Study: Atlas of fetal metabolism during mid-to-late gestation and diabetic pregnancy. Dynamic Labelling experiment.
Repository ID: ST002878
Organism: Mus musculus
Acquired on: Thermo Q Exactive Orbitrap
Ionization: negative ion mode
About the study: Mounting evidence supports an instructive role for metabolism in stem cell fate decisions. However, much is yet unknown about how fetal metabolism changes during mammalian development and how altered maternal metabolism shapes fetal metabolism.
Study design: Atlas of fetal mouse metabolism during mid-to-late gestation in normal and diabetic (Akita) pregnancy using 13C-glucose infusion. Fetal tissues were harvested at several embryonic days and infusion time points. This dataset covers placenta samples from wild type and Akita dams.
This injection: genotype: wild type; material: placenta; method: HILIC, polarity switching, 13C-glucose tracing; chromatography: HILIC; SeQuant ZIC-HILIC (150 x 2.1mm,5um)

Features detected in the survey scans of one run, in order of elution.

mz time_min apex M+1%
338.9877 8.53 7.2e4 -
493.0250 8.53 6.4e4 -
714.1952 8.53 6.3e4 -
289.9940 8.53 5.5e4 -
382.0417 8.53 4.8e4 -
720.1165 8.53 4.5e4 -
534.0627 8.53 4.4e4 -
324.9444 8.53 4.2e4 -
290.9669 8.53 4.2e4 -
228.9565 8.53 3.4e4 -
811.1239 8.53 3.0e4 -
230.0214 8.53 3.0e4 -
136.9899 8.53 3.0e4 -
391.9795 8.53 2.8e4 -
102.9689 8.53 2.6e4 -
198.9570 8.53 2.4e4 -
463.9765 8.53 2.2e4 -
154.9584 8.53 2.0e4 -
144.1097 8.53 1.5e4 -
116.9271 8.59 2.1e5 -
684.0494 8.59 2.0e5 -
448.0026 8.59 2.0e5 -
111.0186 8.59 1.7e5 -
612.0922 8.59 1.6e5 -
494.0454 8.59 1.6e5 -
839.0896 8.59 1.4e5 26
172.9566 8.59 1.4e5 -
95.9787 8.59 1.3e5 -
710.0464 8.59 1.2e5 -
817.1074 8.59 9.6e4 -
151.5192 8.59 8.6e4 -
644.0279 8.59 7.4e4 -
650.0369 8.59 6.8e4 -
278.0333 8.59 6.7e4 -
632.0688 8.59 5.1e4 -
282.0376 8.59 4.3e4 -
789.1373 8.59 3.2e4 -
113.0535 8.59 3.2e4 -
272.0022 8.59 2.8e4 -
99.9244 8.59 2.8e4 -
240.0174 8.64 2.2e5 -
272.8825 8.64 1.5e5 -
181.0164 8.64 1.5e5 -
503.9977 8.64 1.5e5 -
171.0398 8.64 1.2e5 -
606.0323 8.64 1.2e5 -
195.9046 8.64 1.0e5 -
427.0406 8.64 7.8e4 -
746.2816 8.64 7.6e4 -
253.0127 8.64 6.7e4 -
290.0873 8.64 6.5e4 -
207.0499 8.64 5.1e4 -
268.9154 8.64 5.0e4 -
404.0587 8.64 4.8e4 -
853.0479 8.64 4.5e4 -
179.9959 8.64 4.5e4 -
323.0470 8.64 3.1e4 -
388.9648 8.64 2.6e4 -
125.8987 8.64 2.3e4 -
566.1220 8.64 2.1e4 -
105.9345 8.64 1.9e4 -
769.0737 8.69 1.6e5 -
373.0283 8.69 1.6e5 -
589.0220 8.69 1.4e5 -
229.0819 8.69 1.3e5 -
284.0074 8.69 1.2e5 -
212.0223 8.69 7.1e4 -
226.0380 8.69 6.4e4 -
189.0029 8.69 5.2e4 -
102.0264 8.69 3.8e4 -
146.0162 8.69 2.9e4 -
317.1091 8.69 2.8e4 -
194.9956 8.75 2.3e5 -
253.0491 8.75 2.2e5 -
563.0667 8.75 1.8e5 -
399.0450 8.75 1.2e5 -
241.9591 8.75 1.2e5 -
514.0468 8.75 8.4e4 -
286.0325 8.75 7.3e4 -
160.0237 8.75 7.1e4 -
313.1704 8.75 5.6e4 -
189.0504 8.75 4.2e4 -
242.0427 8.75 2.8e4 -
395.0623 8.81 2.1e5 13
139.0056 8.81 2.0e5 -
328.0600 8.81 2.0e5 -
260.0879 8.81 1.7e5 -
342.0560 8.81 1.6e5 -
294.0821 8.81 1.5e5 -
448.1688 8.81 1.4e5 -
201.0505 8.81 1.4e5 -
360.0096 8.81 1.3e5 -
466.0124 8.81 1.2e5 -
125.0229 8.81 1.2e5 -
704.0859 8.81 1.1e5 -
845.1052 8.81 1.1e5 -
318.9857 8.81 1.0e5 -
464.0043 8.81 9.6e4 -
381.0834 8.81 9.3e4 -
585.0488 8.81 8.5e4 -
